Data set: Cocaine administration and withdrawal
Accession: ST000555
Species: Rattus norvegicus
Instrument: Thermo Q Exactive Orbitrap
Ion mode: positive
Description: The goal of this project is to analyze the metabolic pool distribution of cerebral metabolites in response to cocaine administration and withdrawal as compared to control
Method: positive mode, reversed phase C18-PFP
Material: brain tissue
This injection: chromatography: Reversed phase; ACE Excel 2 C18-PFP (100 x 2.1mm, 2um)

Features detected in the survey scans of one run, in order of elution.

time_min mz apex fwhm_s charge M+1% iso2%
3.55 835.6 3.2e4 3 - - -
3.56 699.9 3.7e4 3 - - -
3.56 810.1 2.9e4 4 - - -
3.56 919.2 2.6e4 7 - - -
3.57 876.9 7.7e4 2 1 20 14
3.57 610.6 7.3e4 3 - - -
3.57 666.7 6.9e4 3 - - -
3.57 399.3 5.0e4 3 - - -
3.57 329.4 4.5e4 5 - - -
3.57 691.5 2.9e4 3 - - -
3.58 390.3 1.0e5 2 1 26 -
3.58 261.2 3.6e4 3 - - -
3.58 393.1 3.2e4 2 - - -
3.58 712.1 3.0e4 3 - - -
3.58 388.4 2.8e4 3 - - -
3.58 226.1 2.7e4 9 - - -
3.58 744.5 2.6e4 3 - - -
3.58 209.1 4.4e4 11 - - -
3.58 208.1 4.0e4 4 - - -
3.58 621.3 3.8e4 3 1 57 -
3.58 378.1 3.3e4 3 - - -
3.59 468.1 2.6e4 5 - - -
3.60 372.2 5.1e4 3 - - -
3.60 346.3 3.2e4 2 - - -
3.60 343.2 8.9e4 2 - - -
3.60 306.2 7.5e4 2 - - -
3.60 344.2 4.5e4 3 - - -
3.60 937.0 2.7e4 2 - - -
3.61 224.1 4.3e4 11 - - -
3.61 786.5 4.2e4 3 - - -
3.61 920.0 3.3e4 3 - - -
3.61 305.3 3.0e4 6 - - -
3.61 342.2 2.9e4 3 - - -
3.62 380.0 9.5e4 3 1 10 -
3.62 370.6 8.8e4 3 1 30 -
3.62 740.4 6.8e4 2 1 59 -
3.62 304.2 5.1e4 3 - - -
3.62 329.8 4.0e4 5 - - -
3.62 127.2 3.9e4 92 - - -
3.62 925.0 2.6e4 3 1 59 -
3.62 690.9 8.4e4 2 1 33 -
3.62 438.3 5.4e4 2 - - -
3.62 749.0 3.9e4 4 - - -
3.62 870.5 3.9e4 4 - - -
3.63 935.7 4.8e4 3 1 56 -
3.63 916.5 3.8e4 3 - - -
3.63 890.0 3.5e4 3 - - -
3.63 369.4 2.9e4 5 - - -
3.64 832.3 6.0e4 4 1 34 -
3.64 861.2 5.6e4 3 - - -
3.64 377.2 5.2e4 3 - - -
3.64 897.1 3.7e4 3 - - -
3.64 905.9 3.6e4 5 - - -
3.64 869.7 2.7e4 3 - - -
3.65 813.2 1.3e5 3 1 28 -
3.65 891.9 2.7e4 5 1 54 -
3.65 682.6 9.9e4 2 1 24 -
3.65 162.0 7.0e4 12 - - -
3.65 871.0 3.8e4 3 - - -
3.66 394.3 5.1e4 3 - - -
3.66 946.5 3.6e4 3 - - -
3.66 268.0 3.4e4 4 - - -
3.66 251.2 3.2e4 6 - - -
3.67 212.2 3.9e4 6 - - -
3.67 273.2 3.7e4 4 - - -
3.67 235.2 3.5e4 3 - - -
3.67 95.7 8.9e4 4 - - -
3.67 835.9 3.9e4 2 - - -
3.67 384.2 3.4e4 3 - - -
3.67 176.1 3.1e4 7 - - -
3.68 384.4 4.5e4 3 - - -
3.68 460.5 4.3e4 3 - - -
3.68 345.2 4.1e4 3 - - -
3.69 352.3 5.9e4 3 1 31 -
3.69 928.3 2.7e4 3 - - -
3.70 836.3 9.9e4 3 - - -
3.70 669.3 9.3e4 3 1 42 -
3.70 540.4 5.8e4 3 - - -
3.70 674.2 4.4e4 4 - - -
3.70 461.5 2.6e4 3 - - -
3.71 175.0 3.7e4 13 - - -
3.72 912.3 3.2e4 3 - - -
3.72 913.0 1.0e5 3 - - -
3.72 913.7 7.3e4 3 - - -
3.72 562.5 6.0e4 5 - - -
3.72 369.3 2.9e4 3 - - -
3.72 392.0 2.9e4 8 - - -
3.72 242.1 2.8e4 3 - - -
3.73 168.1 1.2e5 3 - - -
3.73 301.0 8.7e4 2 - - -
3.73 912.8 7.4e4 3 - - -
3.73 942.0 6.7e4 5 - - -
3.73 415.5 5.0e4 2 - - -
3.73 905.4 4.0e4 11 1 69 -
3.73 482.5 3.8e4 3 - - -
3.73 810.4 3.5e4 3 - - -
3.73 402.0 3.3e4 5 - - -
3.73 310.6 3.2e4 3 - - -
3.73 907.0 3.0e4 11 - - -
3.73 329.5 2.9e4 8 - - -
3.73 318.2 2.7e4 5 - - -
3.74 183.0 1.2e5 3 - - -
3.74 172.1 1.1e5 2 - - -
3.74 297.8 1.0e5 2 - - -
3.74 414.8 9.8e4 2 - - -
3.74 429.9 9.4e4 2 - - -
3.74 407.1 8.3e4 2 1 39 -
3.74 941.4 8.0e4 2 1 70 -
3.74 998.4 7.7e4 2 - - -
3.74 431.0 5.2e4 3 - - -
3.74 409.1 4.4e4 2 - - -
3.74 933.0 4.2e4 4 - - -
3.74 406.2 3.7e4 3 - - -
3.74 312.0 3.7e4 3 - - -
3.74 414.0 3.5e4 3 - - -
3.74 400.0 3.4e4 2 - - -
3.74 399.2 3.2e4 2 - - -
3.74 320.8 3.1e4 2 - - -
3.74 393.2 3.0e4 5 - - -
3.74 556.6 2.9e4 2 1 48 -
3.74 410.1 2.9e4 2 - - -
3.74 812.2 2.7e4 5 - - -
3.74 166.3 1.0e5 3 - - -
3.74 359.2 9.3e4 3 - - -
3.74 395.3 6.9e4 2 - - -
3.74 828.4 6.7e4 3 - - -
3.74 312.9 6.5e4 3 - - -
3.74 330.4 6.0e4 2 - - -
3.74 990.1 5.7e4 3 1 33 -
3.74 476.5 4.7e4 3 - - -
3.74 363.3 4.7e4 2 - - -
3.74 290.0 4.5e4 3 - - -
3.74 373.1 4.0e4 2 - - -
3.74 864.8 3.4e4 5 - - -
3.74 816.2 3.3e4 6 - - -
3.74 425.9 3.3e4 3 - - -
3.74 121.2 3.1e4 9 - - -
3.74 938.0 3.1e4 4 - - -
3.74 881.9 2.8e4 4 - - -
3.74 860.6 2.7e4 4 - - -
3.75 361.2 8.9e4 2 - - -
3.75 379.1 8.2e4 2 1 32 21
3.75 376.2 7.7e4 3 - - -
3.75 345.2 7.6e4 2 - - -
3.75 804.9 7.0e4 3 - - -
3.75 360.2 6.7e4 3 - - -
3.75 858.2 4.6e4 3 - - -
3.75 859.2 4.6e4 3 1 62 -
3.75 346.2 4.4e4 2 - - -
3.75 362.2 3.7e4 3 - - -
3.75 272.0 3.3e4 4 - - -
3.75 383.3 3.2e4 2 - - -
3.76 813.1 5.6e4 2 - - -
3.76 853.0 3.9e4 5 - - -
3.76 976.9 3.0e4 3 - - -
3.76 179.5 6.9e4 5 - - -
3.76 584.6 4.1e4 2 - - -
3.76 951.6 3.2e4 3 - - -
3.76 991.1 2.8e4 5 - - -
3.76 854.4 2.6e4 5 - - -
3.77 955.3 5.8e4 2 - - -
3.77 852.6 5.1e4 5 - - -
3.77 841.3 5.1e4 3 - - -
3.77 276.2 4.8e4 2 - - -
3.77 981.2 3.7e4 3 - - -
3.77 979.7 3.6e4 4 - - -
3.77 716.0 3.5e4 4 - - -
3.77 332.3 3.1e4 3 - - -
3.77 831.8 3.1e4 4 - - -
3.77 726.6 2.9e4 3 - - -
3.77 721.1 2.7e4 3 - - -
3.78 898.2 1.3e5 2 - - -
3.78 95.6 8.9e4 2 - - -
3.78 438.2 6.9e4 2 1 32 -
3.78 963.0 6.6e4 2 - - -
3.78 375.2 5.3e4 4 - - -
3.78 954.3 5.3e4 3 - - -
3.78 584.3 5.3e4 3 - - -
3.78 916.4 5.3e4 2 - - -
3.78 833.7 4.8e4 5 1 42 -
3.78 774.2 4.1e4 3 - - -
3.78 859.6 4.0e4 4 - - -
3.78 832.7 3.8e4 4 - - -
3.78 504.3 3.6e4 2 1 36 -
3.78 881.5 3.5e4 3 - - -
3.78 803.5 3.5e4 3 - - -
3.78 793.6 3.1e4 2 - - -
3.78 796.9 2.8e4 3 - - -
3.78 953.6 2.7e4 9 - - -
3.78 928.0 2.7e4 5 - - -
3.78 522.3 2.6e4 2 - - -
3.78 959.4 2.6e4 5 - - -
3.78 904.9 5.5e4 3 - - -
3.78 275.3 3.8e4 5 - - -
3.78 797.5 3.7e4 2 - - -
3.78 922.0 3.7e4 5 1 85 -
3.78 585.2 3.6e4 2 - - -
3.78 912.2 3.4e4 2 - - -
3.78 873.6 3.0e4 3 - - -
3.79 436.8 1.0e5 2 - - -
3.79 910.1 6.6e4 2 - - -
3.79 428.3 4.9e4 2 - - -
3.79 889.7 4.7e4 4 - - -
3.79 785.6 3.5e4 2 - - -
3.79 872.5 2.7e4 3 - - -
3.80 89.2 4.2e4 25 - - -
3.80 974.3 2.7e4 5 - - -
3.81 194.1 5.4e4 6 - - -
3.81 331.3 3.2e4 3 - - -
3.81 852.1 2.6e4 5 - - -
3.82 490.0 7.5e4 2 - - -
3.82 879.2 5.7e4 4 - - -
3.82 911.3 3.6e4 4 - - -
3.83 896.5 9.1e4 3 1 50 -
3.83 606.5 6.4e4 3 - - -
3.83 990.8 5.1e4 2 1 46 -
3.83 909.3 3.4e4 2 - - -
3.83 991.6 3.2e4 5 - - -
3.83 917.7 2.9e4 4 - - -
3.83 902.1 1.3e5 2 1 47 -
3.83 165.1 8.0e4 3 - - -
3.83 903.8 6.6e4 3 - - -
3.83 999.6 5.9e4 3 - - -
3.83 460.2 5.6e4 2 - - -
3.83 230.1 5.4e4 3 - - -
3.83 193.2 4.8e4 4 - - -
3.83 233.2 4.0e4 5 - - -
3.83 941.1 3.3e4 3 - - -
3.84 468.0 1.3e5 3 - - -
3.84 228.0 1.2e5 3 - - -
3.84 459.0 9.9e4 3 - - -
3.84 891.0 8.8e4 2 - - -
3.84 896.9 7.6e4 4 - - -
3.84 211.1 7.6e4 3 - - -
3.84 904.2 6.4e4 4 - - -
3.84 340.3 5.8e4 2 - - -
3.84 450.4 5.6e4 3 - - -
3.84 315.0 5.1e4 4 - - -
3.84 469.8 5.1e4 2 - - -
3.84 916.3 4.0e4 3 1 75 -
3.84 229.1 3.3e4 3 - - -
3.84 772.4 2.8e4 3 - - -
3.85 791.8 8.8e4 2 1 50 -
3.85 744.7 4.6e4 3 - - -
3.85 470.3 4.0e4 2 - - -
3.85 744.1 3.8e4 3 - - -
3.85 316.2 3.5e4 3 - - -
3.85 946.1 2.8e4 6 - - -
3.85 930.3 9.4e4 3 - - -
3.85 351.0 5.5e4 2 - - -
3.85 891.5 4.7e4 3 1 52 -
3.85 837.7 3.2e4 4 - - -
3.86 857.5 1.2e5 2 - - -
3.86 779.6 1.2e5 2 1 28 -
3.86 952.7 1.1e5 3 - - -
3.86 824.2 6.0e4 3 1 51 -
3.86 900.3 5.7e4 4 - - -
3.86 631.1 3.1e4 3 - - -
3.86 355.1 2.9e4 4 - - -
3.86 846.6 2.6e4 5 - - -
3.87 455.4 1.1e5 2 1 36 12
3.87 333.2 7.9e4 3 - - -
3.87 835.9 6.5e4 1 - - -
3.87 189.1 5.0e4 3 - - -
3.87 829.9 5.0e4 2 1 37 -
3.87 890.6 4.9e4 2 - - -
3.87 95.2 4.0e4 3 - - -
3.87 950.7 3.5e4 4 - - -
3.88 103.2 7.3e4 113 - - -
3.88 157.2 3.7e4 3 - - -
3.88 321.1 1.3e5 3 1 23 19
3.88 714.8 7.3e4 3 1 31 -
3.88 472.4 5.5e4 3 - - -
3.88 482.3 5.4e4 2 - - -
3.88 317.3 5.2e4 4 - - -
3.88 403.1 5.0e4 2 - - -
3.88 491.8 3.3e4 2 - - -
3.88 388.2 2.8e4 3 - - -
3.88 374.3 2.7e4 3 - - -
3.89 334.2 1.1e5 3 - - -
3.89 352.1 9.5e4 2 1 22 15
3.89 401.0 7.7e4 2 - - -
3.89 480.8 7.2e4 2 - - -
3.89 325.3 6.8e4 3 1 35 -
3.89 628.3 6.1e4 4 1 47 -
3.89 620.0 5.6e4 3 - - -
3.89 402.1 5.5e4 3 - - -
3.89 850.0 5.5e4 3 1 84 -
3.89 634.9 5.1e4 3 - - -
3.89 653.0 4.2e4 2 - - -
3.89 391.1 4.0e4 5 - - -
3.89 411.1 3.8e4 3 - - -
3.89 927.8 3.6e4 2 - - -
3.89 635.9 3.6e4 2 - - -
3.89 412.2 3.5e4 3 - - -
3.89 657.1 3.5e4 3 1 63 -
3.89 414.2 3.4e4 2 - - -
3.89 405.1 3.3e4 3 - - -
3.89 413.2 3.0e4 4 - - -
3.89 496.3 2.9e4 3 - - -
3.90 324.3 1.2e5 2 - - -
3.90 879.7 1.1e5 2 - - -
3.90 929.1 8.2e4 2 - - -
3.90 624.2 5.0e4 3 - - -
3.90 410.1 4.6e4 3 - - -
3.90 404.1 4.3e4 3 - - -
3.90 134.2 4.0e4 4 - - -
3.90 921.3 4.0e4 4 - - -
3.90 650.4 3.9e4 3 - - -
3.90 656.1 3.8e4 2 - - -
3.90 387.2 3.4e4 3 - - -
3.90 724.9 3.3e4 2 - - -
3.90 390.2 3.1e4 5 - - -
3.90 619.1 2.8e4 3 - - -
3.90 386.2 2.8e4 6 - - -
3.90 651.0 2.6e4 8 - - -
3.90 754.1 7.3e4 3 - - -
3.90 299.3 3.5e4 3 - - -
3.90 392.1 2.8e4 4 - - -
3.91 424.5 4.8e4 4 - - -
3.91 335.2 4.5e4 4 - - -
3.92 222.1 6.0e4 4 - - -
3.92 190.1 5.9e4 3 - - -
3.92 454.4 3.8e4 4 - - -
3.92 425.1 2.8e4 4 - - -
3.92 347.3 2.7e4 2 - - -
3.92 288.3 2.6e4 3 - - -
3.93 504.4 8.4e4 2 1 20 -
3.93 494.4 3.6e4 2 - - -
3.93 751.5 3.5e4 2 - - -
3.93 455.4 9.3e4 2 - - -
3.93 502.9 9.3e4 2 - - -
3.93 164.1 5.8e4 9 - - -
3.93 513.8 4.1e4 2 - - -
3.93 672.3 3.8e4 3 - - -
3.94 284.0 7.3e4 2 - - -
3.94 437.2 3.8e4 5 1 27 -
3.94 893.3 3.0e4 3 1 54 -
3.95 147.1 9.7e4 8 - - -
3.95 224.1 5.0e4 3 - - -
3.95 882.6 3.0e4 3 - - -
3.95 818.5 2.7e4 3 - - -
3.95 755.4 4.0e4 2 - - -
3.95 274.2 3.8e4 3 - - -
3.95 969.3 3.8e4 5 - - -
3.95 898.9 3.4e4 3 - - -
3.96 294.1 9.8e4 2 - - -
3.96 969.8 6.8e4 2 - - -
3.96 526.4 6.3e4 2 - - -
3.96 901.9 4.2e4 2 - - -
3.96 293.1 3.5e4 3 - - -
3.96 191.2 3.5e4 6 - - -
3.96 469.2 3.3e4 6 1 46 -
3.96 915.6 2.7e4 3 - - -
3.97 912.6 1.2e5 3 - - -
3.97 904.1 6.8e4 2 1 82 -
3.97 884.1 4.8e4 3 1 45 -
3.97 694.6 3.7e4 4 - - -
3.97 516.3 3.3e4 2 - - -
3.98 524.9 8.3e4 1 - - -
3.98 913.0 7.8e4 4 - - -
3.98 912.1 5.9e4 4 - - -
3.98 318.2 4.0e4 3 - - -
3.98 317.2 4.0e4 3 - - -
3.98 868.5 2.9e4 3 - - -
3.99 830.3 7.7e4 3 - - -
3.99 203.1 6.6e4 3 - - -
3.99 947.4 5.0e4 2 - - -
3.99 305.2 4.9e4 2 - - -
4.00 831.2 8.0e4 2 - - -
4.00 225.1 4.1e4 3 - - -
4.00 219.2 3.1e4 13 - - -
4.00 877.4 2.9e4 4 1 60 -
4.00 831.8 2.6e4 4 - - -
4.01 498.7 4.6e4 2 1 33 -
4.01 242.1 4.1e4 3 - - -
4.01 548.3 3.7e4 3 1 48 -
4.01 538.1 2.8e4 3 - - -
4.01 376.4 2.6e4 2 - - -
4.02 869.0 4.0e4 4 - - -
4.02 820.2 4.0e4 3 1 42 -
4.02 926.4 6.2e4 3 1 43 -
4.02 951.7 3.1e4 3 - - -
4.03 936.5 4.6e4 3 - - -
4.03 298.2 4.0e4 2 - - -
4.03 299.2 2.9e4 3 - - -
4.03 735.7 2.6e4 3 - - -
4.04 970.3 8.2e4 3 1 60 -
4.04 869.3 7.9e4 4 - - -
4.04 861.1 7.6e4 3 1 46 -
4.04 568.9 6.7e4 3 - - -
4.04 570.7 3.7e4 3 - - -
4.04 938.0 3.1e4 3 1 33 -
4.05 926.0 1.2e5 3 - - -
4.05 869.7 1.1e5 4 - - -
4.05 391.1 7.5e4 2 1 27 -
4.05 970.7 6.0e4 4 1 36 -
4.05 961.4 5.9e4 2 1 94 29
4.05 907.1 5.7e4 4 - - -
4.05 784.1 4.6e4 3 - - -
